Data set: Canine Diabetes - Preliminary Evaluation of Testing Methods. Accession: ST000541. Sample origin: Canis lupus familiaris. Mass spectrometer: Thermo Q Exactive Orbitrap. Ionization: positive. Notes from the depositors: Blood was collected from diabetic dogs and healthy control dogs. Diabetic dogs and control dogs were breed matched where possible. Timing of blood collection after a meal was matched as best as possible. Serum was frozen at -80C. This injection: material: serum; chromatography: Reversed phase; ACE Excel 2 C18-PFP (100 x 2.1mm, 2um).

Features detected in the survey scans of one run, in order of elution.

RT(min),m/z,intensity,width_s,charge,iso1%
0.06,149.0818,1.1e6,1,-,-
0.06,161.0817,7.1e5,1,-,-
0.06,143.0671,3.4e5,1,-,-
0.06,127.0613,6.8e5,1,-,-
0.06,126.0772,6.6e5,1,-,-
0.06,154.0831,4.2e5,1,-,-
0.06,152.0676,4.0e5,1,-,-
0.06,153.0514,3.8e5,1,-,-
0.06,141.0878,3.6e5,1,-,-
0.06,156.0511,3.5e5,1,-,-
0.06,168.0990,3.4e5,1,-,-
0.06,140.0566,3.4e5,1,-,-
0.06,153.0883,3.1e5,1,-,-
0.06,137.0566,2.4e5,1,-,-
0.06,151.0724,2.2e5,1,-,-
0.06,194.0783,2.0e5,1,-,-
0.06,166.0834,1.6e5,1,-,-
0.06,97.0507,1.6e5,1,-,-
0.06,756.5527,1.2e6,1,1,51
0.06,834.5997,9.5e5,1,1,54
0.06,146.9800,9.3e5,1,-,-
0.06,444.7625,7.1e5,1,2,65
0.06,77.5001,6.4e5,1,-,-
0.06,784.5835,5.9e5,1,-,-
0.06,782.5678,5.8e5,1,1,50
0.06,780.5513,5.8e5,1,1,50
0.06,804.5519,5.1e5,1,1,44
0.06,86.0964,4.8e5,4,-,-
0.06,122.0711,4.6e5,1,-,-
0.06,429.7392,4.2e5,1,2,82
0.06,417.7386,3.8e5,1,-,-
0.06,788.6146,3.8e5,1,-,-
0.06,92.5028,3.3e5,1,-,-
0.06,125.0818,3.2e5,1,-,-
0.06,832.5828,3.1e5,1,-,-
0.06,810.5984,3.0e5,1,-,-
0.06,420.7621,2.9e5,1,-,-
0.06,77.0009,2.8e5,1,-,-
0.06,97.0760,2.6e5,2,-,-
0.06,169.0940,2.5e5,1,-,-
0.06,88.1120,2.5e5,1,-,-
0.06,121.0509,2.2e5,1,-,-
0.06,794.6067,2.1e5,1,-,-
0.06,703.5712,2.1e5,1,-,-
0.06,225.9903,2.0e5,1,-,-
0.06,114.0163,1.3e6,1,-,-
0.06,139.9876,1.2e6,1,-,-
0.06,247.1658,1.0e6,1,-,-
0.06,282.9096,1.0e6,1,1,18
0.06,405.7389,1.0e6,1,2,50
0.06,103.0864,6.3e5,1,-,-
0.06,242.2834,6.1e5,1,-,-
0.06,101.5086,6.0e5,1,-,-
0.06,418.7465,5.9e5,1,2,62
0.06,120.0147,5.8e5,1,-,-
0.06,419.7544,5.4e5,1,-,-
0.06,105.0421,5.4e5,1,-,-
0.06,91.0084,4.8e5,1,-,-
0.06,132.0353,4.8e5,1,-,-
0.06,113.5181,4.6e5,1,-,-
0.06,369.3506,4.3e5,1,-,-
0.06,166.0971,4.2e5,1,-,-
0.06,165.1131,4.2e5,1,-,-
0.06,205.0167,4.2e5,1,-,-
0.06,786.5959,3.7e5,1,-,-
0.06,254.9148,3.1e5,1,-,-
0.06,118.0276,3.1e5,1,-,-
0.06,87.0553,2.8e5,1,-,-
0.06,133.5299,2.8e5,1,-,-
0.06,228.0069,2.7e5,1,-,-
0.06,133.0326,2.5e5,1,-,-
0.06,70.9911,2.4e5,1,-,-
0.06,115.0862,2.3e5,1,-,-
0.06,165.9825,2.2e5,2,-,-
0.06,142.9909,2.2e5,1,-,-
0.06,92.0060,2.2e5,1,-,-
0.06,730.5362,2.1e5,1,-,-
0.06,241.8832,1.8e5,1,-,-
0.06,125.0706,1.8e5,1,-,-
0.06,209.9456,1.7e5,1,-,-
0.07,130.5331,8.7e5,1,-,-
0.07,100.0137,7.4e5,1,-,-
0.07,140.9955,7.2e5,1,-,-
0.07,100.0109,7.1e5,1,-,-
0.07,226.0114,6.8e5,1,-,-
0.07,153.9928,5.9e5,1,-,-
0.07,91.0056,4.6e5,1,-,-
0.07,92.5032,4.4e5,1,-,-
0.07,78.9987,3.9e5,1,-,-
0.07,119.5225,3.6e5,1,-,-
0.07,122.9638,3.4e5,1,-,-
0.07,147.9757,2.9e5,1,-,-
0.07,185.9826,2.8e5,1,-,-
0.07,122.0964,2.7e5,1,-,-
0.07,145.9541,2.6e5,1,-,-
0.07,104.0301,1.3e6,1,-,-
0.07,119.0252,1.1e6,1,-,-
0.07,162.9977,1.0e6,3,-,-
0.07,300.9196,8.3e5,1,-,-
0.07,105.5197,8.0e5,1,-,-
0.07,200.9953,7.9e5,1,-,-
0.07,168.9874,7.9e5,1,-,-
0.07,137.9873,7.6e5,1,-,-
0.07,107.5173,6.6e5,1,-,-
0.07,197.0004,5.9e5,1,-,-
0.07,163.9905,5.6e5,1,-,-
0.07,152.9946,5.5e5,1,-,-
0.07,327.9171,4.9e5,1,-,-
0.07,87.0040,4.8e5,1,-,-
0.07,196.0162,4.8e5,1,-,-
0.07,271.9155,4.2e5,1,-,-
0.07,234.9559,4.1e5,1,-,-
0.07,157.4794,3.9e5,1,-,-
0.07,123.0489,3.6e5,1,-,-
0.07,138.4949,3.5e5,1,-,-
0.07,96.5144,3.4e5,1,-,-
0.07,201.9905,3.3e5,1,-,-
0.07,286.8910,3.3e5,1,-,-
0.07,96.9603,3.3e5,1,-,-
0.07,163.4906,3.2e5,1,-,-
0.07,139.0176,3.0e5,4,-,-
0.07,131.9742,2.8e5,1,-,-
0.07,87.0440,2.7e5,1,-,-
0.07,140.4880,2.4e5,1,-,-
0.07,78.5003,2.3e5,1,-,-
0.07,155.9739,2.1e5,1,-,-
0.07,100.0756,2.0e5,1,-,-
0.07,116.1068,1.8e5,1,-,-
0.07,130.5214,7.4e5,1,-,-
0.07,116.5240,5.6e5,1,-,-
0.07,119.0134,4.5e5,1,-,-
0.07,147.9703,2.9e5,1,-,-
0.07,167.9981,2.7e5,1,-,-
0.07,149.9877,2.7e5,1,-,-
0.07,125.5293,2.5e5,1,-,-
0.08,130.9662,1.2e6,2,-,-
0.08,199.9872,1.2e6,2,-,-
0.08,195.9930,5.5e5,2,-,-
0.08,126.9718,2.6e5,1,-,-
0.08,169.9972,1.7e5,2,-,-
0.08,75.0553,1.6e5,6,-,-
0.09,104.1068,6.6e5,26,1,8
0.10,172.9768,1.7e5,11,-,-
0.11,163.0596,2.6e5,25,-,-
0.11,145.0492,1.7e5,32,-,-
0.13,185.0229,6.3e5,14,-,-
0.14,99.0804,2.6e5,18,1,7
0.14,85.0648,2.8e5,18,-,-
0.14,97.0648,1.9e5,18,-,-
0.15,85.0284,3.2e5,32,-,-
0.15,86.0600,2.0e5,33,-,-
0.16,113.0596,5.6e5,31,-,-
0.16,186.9558,2.6e5,33,-,-
0.16,163.0453,1.8e5,18,-,-
0.16,127.1115,2.3e5,31,-,-
0.17,129.0908,1.0e6,20,-,-
0.17,87.0441,7.7e5,14,-,-
0.17,94.0054,5.4e5,17,-,-
0.17,143.1064,5.2e5,29,-,-
0.17,176.9716,3.7e5,31,-,-
0.17,96.0024,1.8e5,18,-,-
0.17,171.1376,1.7e5,31,-,-
0.17,171.1487,1.6e5,34,-,-
0.18,125.0960,3.3e5,31,-,-
0.19,88.0757,4.1e5,34,-,-
0.19,111.0803,3.4e5,25,-,-
0.19,113.0959,2.6e5,21,1,9
0.21,157.1220,2.6e5,31,-,-
0.21,139.1116,1.7e5,31,-,-
0.22,200.9952,6.4e5,28,-,-
0.23,141.0908,2.7e5,31,-,-
0.23,100.0391,2.3e5,32,-,-
0.23,128.0704,2.0e5,33,-,-
0.23,109.1011,1.7e5,29,-,-
0.23,139.0752,1.6e5,31,-,-
0.24,88.0392,2.5e5,27,-,-
0.25,119.0814,1.2e6,21,-,-
0.25,125.0596,1.8e5,31,-,-
0.25,99.0441,4.0e5,32,-,-
0.25,127.0753,3.7e5,31,-,-
0.25,129.0547,2.6e5,31,-,-
0.25,111.0439,2.0e5,32,-,-
0.25,115.0501,1.6e5,34,-,-
0.26,115.0389,2.3e5,30,-,-
0.26,127.0388,1.9e5,32,-,-
0.27,117.0545,5.0e5,32,-,-
0.27,103.0389,3.4e5,30,-,-
0.29,177.9794,3.7e5,25,-,-
0.29,143.0701,1.9e5,31,-,-
0.30,114.0549,3.5e5,32,-,-
0.30,102.0548,2.8e5,32,-,-
0.30,161.9688,1.9e5,27,-,-
0.35,120.0766,1.7e5,27,-,-
0.47,132.0034,1.8e5,33,-,-
0.51,122.0191,4.6e5,28,-,-
0.51,150.0139,4.3e5,28,-,-
0.52,98.9842,2.3e5,33,-,-
0.55,139.9820,5.9e5,29,-,-
0.56,135.9452,2.0e5,23,-,-
0.56,116.9661,1.9e5,20,-,-
0.56,136.9530,6.9e5,18,-,-
0.56,139.9631,4.4e5,26,-,-
0.56,157.9736,2.7e5,25,-,-
0.57,118.9425,8.5e5,20,-,-
0.59,120.0235,7.5e5,18,-,-
0.59,148.0182,3.5e5,24,-,-
0.59,89.0345,2.1e5,28,-,-
0.59,125.0024,2.0e5,7,-,-
0.59,152.9971,1.6e5,6,-,-
0.59,203.0333,2.4e5,3,-,-
0.59,134.9867,2.3e5,5,-,-
0.60,97.0284,6.7e5,28,-,-
0.60,167.9630,2.9e5,3,-,-
0.60,153.9483,2.5e5,3,-,-
0.60,146.0296,9.7e5,3,1,12
0.60,158.0026,9.2e5,6,-,-
0.60,108.5363,5.8e5,4,-,-
0.60,130.0078,5.7e5,6,-,-
0.60,100.0290,3.0e5,3,-,-
0.60,101.5275,3.0e5,4,-,-
0.60,190.9788,2.6e5,3,-,-
0.60,190.0020,1.9e5,4,-,-
0.60,187.9864,1.7e5,4,-,-
0.60,130.9651,1.0e6,3,-,-
0.60,86.9927,6.5e5,3,1,14
0.60,149.9525,6.2e5,3,-,-
0.60,169.0454,4.5e5,3,1,13
0.60,132.9980,4.3e5,3,1,12
0.60,151.9494,3.5e5,3,-,-
0.60,94.0450,3.2e5,3,-,-
0.60,102.5354,3.0e5,3,-,-
0.60,144.9919,2.8e5,4,1,18
0.60,88.5248,2.7e5,4,-,-
0.60,129.9791,2.5e5,3,-,-
0.60,83.0372,2.5e5,3,-,-
0.60,100.0242,2.4e5,3,-,-
0.60,89.1074,2.2e5,3,-,-
0.60,106.0039,1.9e5,3,-,-
0.60,93.0153,1.9e5,3,-,-
0.60,169.9599,1.8e5,3,-,-
0.60,123.0136,1.7e5,3,-,-
0.60,104.5233,1.6e5,3,-,-
0.61,162.0070,1.1e6,4,1,4
0.61,148.9757,1.0e6,4,1,3
0.61,171.9914,8.3e5,3,-,-
0.61,83.5359,4.1e5,3,-,-
0.61,79.5195,3.7e5,3,-,-
0.61,97.9913,3.4e5,4,-,-
0.61,156.0138,3.2e5,3,1,16
0.61,91.0243,3.1e5,3,-,-
0.61,214.9169,2.7e5,2,-,-
0.61,97.5337,2.5e5,3,-,-
0.61,91.5422,2.4e5,3,-,-
0.61,106.9919,2.2e5,6,-,-
0.61,118.9838,2.2e5,3,-,-
0.61,91.5237,2.0e5,3,-,-
0.61,82.0222,1.8e5,3,-,-
0.61,147.9894,1.8e5,4,-,-
0.61,120.9807,1.2e6,3,-,-
0.61,100.0327,8.5e5,4,-,-
0.61,106.5389,1.6e5,4,-,-
0.61,116.0705,3.4e5,32,-,-
0.61,232.9276,3.2e5,3,-,-
0.61,255.9436,1.9e5,3,-,-
0.62,133.0969,7.2e5,2,-,-
0.62,130.0861,3.5e5,2,-,-
0.62,282.9042,3.2e5,1,-,-
0.62,201.9921,1.6e5,1,-,-
0.62,170.9571,8.6e5,1,-,-
0.62,193.9733,3.0e5,1,-,-
0.62,350.8916,2.1e5,1,-,-
0.62,211.9840,1.6e5,1,-,-
0.62,204.9567,4.7e5,1,1,13
0.62,272.9437,4.1e5,1,1,14
0.62,156.0419,3.8e5,3,-,-
0.62,134.9662,2.4e5,1,-,-
0.62,236.9062,1.9e5,1,-,-
0.62,304.8942,1.8e5,2,-,-
0.63,356.9083,1.2e6,2,1,7
0.63,424.8956,9.5e5,2,1,6
0.63,492.8831,5.7e5,2,1,7
0.63,560.8704,3.9e5,2,-,-
0.63,156.9484,3.2e5,2,-,-
0.63,696.8447,2.7e5,2,-,-
0.63,196.9607,2.4e5,2,-,-
0.63,832.8206,1.9e5,2,-,-
0.63,340.9309,1.9e5,2,1,19
0.63,408.9180,1.6e5,2,-,-
0.63,628.8575,3.1e5,2,-,-
0.63,764.8322,2.1e5,2,-,-
0.63,631.8664,1.7e5,2,1,32
0.63,665.8605,1.8e5,2,-,-
0.63,224.9353,1.7e5,2,-,-
0.64,137.0570,2.5e5,5,-,-
0.64,699.8530,1.7e5,2,-,-
0.64,635.3767,2.9e5,2,-,-
0.64,771.3513,2.5e5,2,-,-
0.64,165.0884,2.5e5,5,-,-
0.64,801.8349,1.6e5,2,-,-
0.64,703.3635,3.6e5,2,-,-
0.64,873.3323,2.1e5,2,-,-
0.64,532.8940,1.8e5,2,-,-
0.65,83.0215,9.9e5,2,-,-
0.65,105.0422,3.1e5,5,-,-
0.65,805.3460,2.4e5,2,-,-
0.65,941.3191,1.6e5,1,-,-
0.65,600.8811,1.2e6,2,1,9
0.65,736.8560,1.0e6,2,1,13
0.65,804.8433,8.3e5,2,1,14
0.65,872.8316,6.0e5,2,1,17
0.65,160.9677,5.3e5,3,-,-
0.65,940.8184,5.0e5,2,1,17
0.65,676.8561,4.1e5,1,1,20
0.65,669.3702,3.7e5,2,2,42
0.65,744.8436,3.6e5,1,1,16
0.65,710.8494,3.5e5,1,1,19
0.65,650.8487,3.3e5,1,-,-
0.65,608.8692,3.2e5,2,1,21
0.65,601.3826,2.9e5,2,2,38
0.65,718.8361,2.9e5,1,-,-
0.65,778.8369,2.8e5,1,-,-
0.65,737.3586,2.3e5,2,2,59
0.65,812.8297,2.1e5,2,-,-
0.65,786.8239,2.0e5,1,-,-
0.65,846.8251,1.9e5,1,-,-
0.65,839.3402,1.7e5,2,-,-
0.65,880.8188,1.6e5,2,-,-
0.65,574.8735,1.6e5,2,-,-
0.65,446.8867,1.2e6,2,1,8
0.65,514.8744,5.3e5,2,1,13
0.65,582.8610,3.8e5,2,-,-
0.65,642.8619,3.6e5,2,-,-
0.65,110.0211,2.4e5,4,-,-
0.65,96.0419,2.2e5,5,-,-
0.65,132.9871,2.1e5,5,-,-
0.65,153.0518,2.1e5,5,-,-
0.65,258.8994,2.0e5,2,-,-
0.65,123.0414,1.7e5,5,-,-
0.66,663.8544,5.2e5,1,-,-
0.66,697.8486,4.7e5,1,1,42
0.66,629.8602,4.4e5,1,-,-
0.66,595.8670,4.4e5,1,-,-
0.66,185.0417,3.8e5,4,-,-
0.66,731.8434,3.0e5,1,-,-
0.66,765.8361,2.9e5,1,-,-
0.66,799.8286,2.8e5,1,-,-
0.66,561.8730,2.6e5,1,-,-
0.66,139.0363,2.2e5,5,-,-
0.66,833.8244,2.0e5,1,-,-
0.66,108.9486,1.8e5,2,-,-
0.66,901.8140,1.7e5,1,-,-
0.66,167.0673,1.7e5,4,-,-
0.66,760.8210,1.2e6,1,-,-
0.66,828.8079,8.8e5,1,-,-
0.66,558.8559,7.9e5,1,-,-
0.66,626.8437,7.0e5,1,-,-
0.66,694.8305,5.7e5,1,-,-
0.66,614.8169,1.3e6,1,-,-
0.66,548.8269,1.1e6,1,-,-
0.66,682.8049,1.1e6,1,-,-
0.66,616.8141,8.9e5,1,-,-
0.66,368.8703,7.1e5,1,-,-
0.66,684.8020,6.7e5,1,-,-
0.66,436.8573,4.2e5,1,-,-
0.66,370.8675,2.3e5,1,-,-
0.66,121.0370,2.2e5,5,-,-
0.66,125.0319,1.9e5,5,-,-
0.67,536.8010,1.1e6,1,1,11
0.67,606.7850,9.0e5,1,-,-
0.67,604.7881,8.2e5,1,-,-
0.67,177.0605,7.2e5,1,-,-
0.67,672.7765,6.3e5,1,-,-
0.67,664.7439,6.1e5,1,-,-
0.67,169.0944,6.0e5,2,-,-
0.67,674.7726,5.6e5,1,-,-
0.67,155.0787,5.6e5,1,-,-
0.67,732.7314,5.5e5,1,-,-
0.67,300.8833,5.4e5,2,-,-
0.67,662.7470,4.0e5,1,-,-
0.67,414.8488,4.0e5,1,-,-
0.67,790.6907,3.9e5,1,-,-
0.67,540.7951,3.6e5,1,-,-
0.67,426.8291,3.5e5,2,-,-
0.67,730.7356,3.2e5,1,-,-
0.67,428.8257,3.0e5,1,-,-
0.67,666.7433,2.8e5,1,-,-
0.67,327.0509,2.7e5,4,-,-
0.67,608.7830,2.4e5,1,-,-
0.67,259.0638,2.4e5,1,-,-
0.67,302.8801,2.3e5,2,-,-
0.67,482.8366,2.1e5,1,-,-
0.67,496.8138,1.9e5,1,-,-
0.67,494.8159,1.8e5,1,-,-
0.67,788.6944,1.7e5,1,-,-
0.67,220.9236,1.6e5,2,-,-
0.67,528.7694,1.2e6,2,-,-
0.67,404.8202,9.7e5,2,-,-
0.67,596.7564,8.4e5,1,-,-
0.67,594.7597,6.8e5,1,-,-
0.67,654.7150,6.3e5,2,-,-
